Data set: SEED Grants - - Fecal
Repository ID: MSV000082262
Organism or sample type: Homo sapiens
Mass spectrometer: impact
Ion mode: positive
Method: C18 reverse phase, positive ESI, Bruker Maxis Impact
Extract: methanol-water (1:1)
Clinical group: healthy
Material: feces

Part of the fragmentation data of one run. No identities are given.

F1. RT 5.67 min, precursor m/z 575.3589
Product m/z: 97.105 107.089 125.100 143.112 153.096 171.108 189.119 190.122 193.128 227.136 228.139 233.086 245.147 261.118 262.122 265.153 293.221 295.198 335.191 337.116 338.119 363.227 365.149 366.148 369.240 370.241 387.249 388.254 397.235 415.245 435.250 539.338 540.335 557.342 573.326 573.357
Rel. Int.: 0.161 0.047 0.370 0.090 0.077 0.304 0.461 0.064 0.048 0.561 0.074 0.064 0.236 0.466 0.114 0.049 0.053 0.057 0.047 1.000 0.169 0.064 0.364 0.082 0.244 0.060 0.360 0.119 0.073 0.231 0.080 0.118 0.047 0.124 0.137 0.117

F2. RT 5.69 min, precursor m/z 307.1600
Product m/z: 79.056 81.070 97.105 105.074 107.088 119.087 121.107 125.099 133.107 147.124 149.016 171.037 189.049 193.043 197.022 199.071 201.049 207.060 209.055 213.049 217.079 218.084 227.068 231.062 231.102 235.095 245.078 246.080 247.094 263.089 264.095 285.110 291.204 301.104 305.176 307.160
Rel. Int.: 0.059 0.089 0.108 0.074 0.113 0.045 0.050 0.082 0.058 0.046 0.086 0.172 0.267 0.046 0.050 0.117 0.095 0.077 0.145 0.052 0.192 0.050 0.506 0.060 0.050 0.135 1.000 0.104 0.048 0.497 0.094 0.077 0.050 0.073 0.083 0.109

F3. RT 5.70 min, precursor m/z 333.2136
Product m/z: 93.073 95.051 105.037 105.070 107.088 119.091 121.105 149.065 150.069 189.050 197.018 201.053 215.026 227.067 242.958 245.081 247.095 250.949 259.095 263.088 301.107 317.215 331.199 333.214
Rel. Int.: 0.047 0.059 0.286 0.046 0.085 0.052 0.063 1.000 0.096 0.048 0.084 0.055 0.081 0.061 0.045 0.056 0.097 0.061 0.048 0.060 0.058 0.049 0.100 0.420

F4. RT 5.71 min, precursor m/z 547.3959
Product m/z: 233.086 234.090 261.119 337.115 338.120 545.370 547.394
Rel. Int.: 0.089 0.018 0.030 0.448 0.105 0.276 1.000

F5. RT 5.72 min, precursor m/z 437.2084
Product m/z: 105.037 245.077 263.089 303.135 369.205 371.228 434.271 435.286 437.207
Rel. Int.: 0.019 0.023 0.017 0.023 0.030 0.027 0.031 0.426 1.000

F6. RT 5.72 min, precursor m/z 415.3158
Product m/z: 107.090 119.089 120.091 135.086 245.082 247.091 261.114 263.092 353.211 371.222 413.301 415.315
Rel. Int.: 0.084 0.934 0.098 0.170 0.055 0.052 0.038 0.041 0.082 0.060 0.636 1.000

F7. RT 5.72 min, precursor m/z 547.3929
Product m/z: 233.087 234.091 261.119 335.197 337.116 338.119 544.341 545.374 547.393
Rel. Int.: 0.066 0.018 0.054 0.017 0.414 0.101 0.019 0.305 1.000

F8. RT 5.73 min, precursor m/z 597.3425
Product m/z: 133.090 267.167 319.161 337.116 338.118 351.196 371.227 393.238 409.232 437.209 438.215 593.890 594.348 594.381 594.433 595.361 597.349
Rel. Int.: 0.042 0.042 0.044 0.231 0.139 0.044 0.060 0.047 0.101 0.329 0.117 0.095 0.106 0.126 0.088 1.000 0.571

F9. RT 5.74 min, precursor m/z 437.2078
Product m/z: 119.090 245.079 247.094 303.130 351.197 353.209 369.211 371.223 434.268 435.193 435.287 437.208
Rel. Int.: 0.008 0.013 0.008 0.024 0.009 0.009 0.012 0.020 0.012 0.008 0.188 1.000

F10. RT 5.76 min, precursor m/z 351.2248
Product m/z: 95.091 145.105 151.118 179.008 209.066 227.064 237.118 245.076 249.068 251.078 251.136 259.132 263.090 287.127 289.185 291.200 311.170 333.215 335.198 349.210 349.246 351.227
Rel. Int.: 0.046 0.094 0.044 0.069 0.043 0.089 0.044 0.184 0.057 0.054 0.045 0.061 0.176 0.048 0.045 0.047 0.045 0.052 0.078 0.172 0.172 1.000

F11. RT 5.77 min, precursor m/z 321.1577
Product m/z: 81.071 83.089 91.058 95.090 97.105 107.091 115.042 123.121 125.101 153.029 171.039 171.105 179.075 183.038 189.051 197.017 207.061 207.111 209.054 215.031 227.066 227.134 228.068 229.083 231.063 245.078 246.082 259.096 263.090 264.095 265.081 277.154 283.097 301.105 319.124 319.195
Rel. Int.: 0.059 0.056 0.077 0.043 0.143 0.056 0.050 0.066 0.213 0.042 0.159 0.048 0.096 0.049 0.314 0.088 0.063 0.053 0.209 0.086 0.500 0.045 0.064 0.042 0.047 1.000 0.109 0.070 0.573 0.051 0.045 0.058 0.047 0.079 0.044 0.122

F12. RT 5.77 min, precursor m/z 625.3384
Product m/z: 211.102 227.135 437.227 438.232 478.004 540.023 622.048 623.051 625.340
Rel. Int.: 0.061 0.056 0.203 0.057 0.051 0.121 1.000 0.249 0.854

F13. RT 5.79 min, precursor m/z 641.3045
Product m/z: 227.136 228.139 245.076 263.090 301.108 319.121 324.156 337.117 397.167 415.177 416.184 437.210 453.194 454.197 471.205 472.209 638.411 639.362 641.304
Rel. Int.: 0.547 0.096 0.118 0.217 0.114 0.044 0.041 0.082 0.049 0.135 0.034 0.068 0.818 0.195 0.414 0.111 0.041 0.080 1.000

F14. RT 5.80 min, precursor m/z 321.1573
Product m/z: 83.089 95.089 97.105 107.089 123.121 125.100 133.068 135.083 145.022 151.081 155.039 161.064 171.038 171.088 176.090 179.010 189.051 189.116 197.017 201.047 207.063 209.056 215.030 215.066 227.067 227.139 228.070 245.079 245.145 246.080 249.074 259.179 263.089 301.111 319.115 319.196
Rel. Int.: 0.074 0.046 0.072 0.108 0.155 0.162 0.062 0.045 0.041 0.071 0.057 0.079 0.094 0.048 0.129 0.055 0.277 0.063 0.046 0.061 0.064 0.146 0.125 0.096 0.449 0.064 0.081 1.000 0.054 0.108 0.042 0.057 0.475 0.057 0.072 0.061

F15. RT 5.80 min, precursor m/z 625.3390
Product m/z: 211.101 227.136 437.230 438.236 478.005 540.024 622.049 623.051 625.339
Rel. Int.: 0.052 0.046 0.174 0.045 0.041 0.103 1.000 0.241 0.606

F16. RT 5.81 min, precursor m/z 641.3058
Product m/z: 155.035 189.119 227.136 228.140 245.078 263.090 277.149 301.107 303.122 327.166 331.201 335.230 337.118 337.243 365.147 381.141 415.177 437.207 453.195 454.196 455.204 471.206 472.206 638.377 638.413 639.357 641.305
Rel. Int.: 0.036 0.050 0.563 0.113 0.132 0.216 0.071 0.084 0.036 0.044 0.040 0.038 0.271 0.044 0.040 0.038 0.128 0.044 0.852 0.170 0.051 0.313 0.084 0.046 0.045 0.125 1.000

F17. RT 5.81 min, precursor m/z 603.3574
Product m/z: 97.104 125.099 153.096 171.107 172.109 189.119 190.122 227.136 228.139 233.085 245.146 261.120 262.123 291.201 337.118 365.149 366.154 379.223 397.236 398.238 415.247 416.251 549.326 567.335 568.339 585.349 600.356 601.385
Rel. Int.: 0.126 0.302 0.131 0.231 0.051 0.462 0.077 1.000 0.150 0.041 0.140 0.182 0.041 0.067 0.166 0.463 0.101 0.093 0.542 0.133 0.563 0.161 0.063 0.099 0.049 0.168 0.095 0.260

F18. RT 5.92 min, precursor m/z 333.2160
Product m/z: 105.037 106.041 149.065 150.069 179.008 197.019 215.031
Rel. Int.: 0.430 0.040 1.000 0.135 0.056 0.119 0.172

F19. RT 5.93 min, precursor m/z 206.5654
Product m/z: 77.042 95.052 105.038 106.041 117.006 160.997 179.009 180.013 197.021 198.023
Rel. Int.: 0.117 0.200 0.962 0.060 0.098 0.279 0.548 0.051 1.000 0.053

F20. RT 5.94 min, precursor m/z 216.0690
Product m/z: 77.041 95.053 105.038 106.042 117.005 160.997 179.009 197.020
Rel. Int.: 0.145 0.169 1.000 0.053 0.042 0.259 0.575 0.919

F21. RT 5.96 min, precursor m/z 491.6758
Product m/z: 105.038 149.066 150.070 179.009 197.021 215.032 267.065 285.076 334.110 335.113 371.095 389.106 475.126 476.129
Rel. Int.: 0.454 0.703 0.075 0.056 0.085 0.113 0.079 0.094 1.000 0.141 0.156 0.094 0.359 0.100

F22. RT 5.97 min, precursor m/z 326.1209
Product m/z: 105.038 106.041 149.066 150.069 181.042 199.053 207.059 225.070 303.086
Rel. Int.: 0.812 0.057 1.000 0.086 0.044 0.167 0.041 0.085 0.044

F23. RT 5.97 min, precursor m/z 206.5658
Product m/z: 77.042 95.053 105.038 106.042 117.006 160.998 179.008 197.021 198.024
Rel. Int.: 0.116 0.151 1.000 0.060 0.109 0.276 0.567 0.937 0.041

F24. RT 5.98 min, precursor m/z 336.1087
Product m/z: 77.042 95.053 105.038 106.041 149.066 150.069 160.998 179.009 197.021 215.032 216.035 267.065 285.076
Rel. Int.: 0.045 0.063 1.000 0.084 0.849 0.118 0.132 0.283 0.461 0.668 0.052 0.064 0.085

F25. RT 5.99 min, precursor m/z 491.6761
Product m/z: 105.038 149.066 150.070 179.009 197.021 215.032 267.066 285.076 334.111 335.113 371.096 389.107 475.126 476.130
Rel. Int.: 0.444 0.684 0.072 0.053 0.078 0.107 0.077 0.093 1.000 0.140 0.152 0.096 0.355 0.103

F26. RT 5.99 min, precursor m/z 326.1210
Product m/z: 95.053 105.038 106.041 149.066 150.069 199.054 225.071 303.083
Rel. Int.: 0.043 0.801 0.059 1.000 0.077 0.164 0.109 0.065

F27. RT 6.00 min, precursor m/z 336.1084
Product m/z: 77.042 95.053 105.038 106.041 149.066 150.069 160.998 179.009 197.021 215.032 216.036 233.042 267.065 285.078
Rel. Int.: 0.048 0.058 1.000 0.083 0.830 0.114 0.122 0.289 0.470 0.674 0.046 0.041 0.074 0.090

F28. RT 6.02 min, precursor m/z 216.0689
Product m/z: 77.042 95.053 105.038 117.006 160.998 179.009 197.020
Rel. Int.: 0.135 0.141 0.961 0.053 0.293 0.547 1.000

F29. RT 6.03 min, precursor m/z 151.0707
Product m/z: 77.041 95.053 105.039 106.041 149.066
Rel. Int.: 0.259 0.336 1.000 0.112 0.127

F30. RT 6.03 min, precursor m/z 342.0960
Product m/z: 91.057 105.037 106.042 149.066 150.070 150.991 163.082 169.002 179.007 197.020 212.994 215.032 239.009 245.080 247.095 283.035 285.077 340.126 340.264
Rel. Int.: 0.050 1.000 0.088 0.468 0.059 0.064 0.345 0.042 0.064 0.138 0.048 0.154 0.080 0.041 0.044 0.071 0.053 0.045 0.062

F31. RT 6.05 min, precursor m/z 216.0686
Product m/z: 77.041 95.052 105.038 106.043 117.004 160.997 179.008 197.019 198.023
Rel. Int.: 0.081 0.148 1.000 0.061 0.051 0.247 0.532 0.908 0.052

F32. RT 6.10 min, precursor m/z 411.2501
Product m/z: 105.038 125.101 131.090 133.071 147.123 149.063 160.994 183.124 211.102 225.098 227.068 231.098 243.099 245.079 247.102 249.100 261.081 261.110 263.088 287.095 301.180 353.175 353.209 369.211 370.894 371.223 373.239 391.256 409.225 409.266 411.251
Rel. Int.: 0.042 0.019 0.017 0.032 0.026 0.016 0.016 0.023 0.023 0.020 0.017 0.024 0.030 0.057 0.023 0.018 0.017 0.033 0.024 0.017 0.016 0.017 0.016 0.033 0.019 0.022 0.062 0.029 0.021 0.019 1.000

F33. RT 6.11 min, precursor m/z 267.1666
Product m/z: 105.038 107.088 133.071 135.119 136.940 137.062 149.063 153.026 161.001 179.008 197.020 201.015 203.067 215.030 245.079 247.092 249.156 250.152 265.147 267.166
Rel. Int.: 0.138 0.055 0.046 0.042 0.058 0.046 0.049 0.041 0.079 0.172 0.280 0.041 0.049 0.317 0.043 0.063 0.275 0.047 0.113 1.000

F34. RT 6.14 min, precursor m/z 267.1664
Product m/z: 84.963 98.991 105.037 105.074 107.089 109.067 147.123 149.065 179.009 181.024 197.020 215.031 227.064 237.079 245.074 249.153 265.152 267.166
Rel. Int.: 0.054 0.034 0.055 0.032 0.041 0.030 0.031 0.037 0.080 0.049 0.154 0.124 0.030 0.031 0.035 0.210 0.103 1.000

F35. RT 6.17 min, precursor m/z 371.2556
Product m/z: 83.085 95.088 97.105 105.038 109.102 121.106 131.087 149.065 158.999 179.009 215.029 245.078 247.095 261.116 263.089 295.169 308.928 309.187 318.185 337.218 355.230 369.274
Rel. Int.: 0.175 0.235 0.188 0.392 0.226 0.166 0.173 1.000 0.168 0.179 0.337 0.313 0.471 0.326 0.328 0.177 0.166 0.294 0.239 0.296 0.552 0.719

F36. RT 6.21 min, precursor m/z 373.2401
Product m/z: 95.088 105.039 133.107 135.089 149.066 229.081 231.062 233.079 233.130 247.094 249.072 279.248 295.237 311.206 329.212 337.217 353.213 355.230 371.197 371.241 371.290 373.245
Rel. Int.: 0.043 0.200 0.054 0.044 1.000 0.066 0.053 0.059 0.046 0.049 0.085 0.044 0.041 0.098 0.045 0.052 0.059 0.081 0.096 0.078 0.562 0.175

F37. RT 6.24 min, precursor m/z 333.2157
Product m/z: 105.037 149.065 150.068 215.034 215.064 229.081 231.064 231.109 232.938 233.077 247.094 249.076 261.114 331.198 333.216
Rel. Int.: 0.357 1.000 0.071 0.057 0.054 0.046 0.051 0.040 0.044 0.046 0.089 0.041 0.041 0.090 0.164

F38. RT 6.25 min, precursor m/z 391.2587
Product m/z: 105.039 149.066 189.125 215.068 217.087 229.085 231.063 233.079 240.124 245.076 247.093 263.087 353.212 369.162 369.208 387.165 389.240 391.260
Rel. Int.: 0.082 0.144 0.051 0.092 0.052 0.109 0.055 0.210 0.057 0.099 0.153 0.061 0.069 0.094 0.053 0.077 0.206 1.000

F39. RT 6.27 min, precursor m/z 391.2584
Product m/z: 125.100 149.065 163.081 217.082 227.070 229.082 233.082 247.096 249.072 251.066 263.087 329.210 367.203 369.150 389.240 391.259
Rel. Int.: 0.051 0.060 0.076 0.045 0.067 0.058 0.169 0.057 0.068 0.042 0.045 0.079 0.054 0.077 0.164 1.000

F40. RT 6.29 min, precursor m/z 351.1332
Product m/z: 93.073 107.090 185.054 189.047 215.033 215.071 233.158 247.098 311.201 329.211 333.217 349.211 351.133
Rel. Int.: 0.037 0.037 0.043 0.038 0.037 0.042 0.034 0.040 0.114 0.078 0.055 0.119 1.000
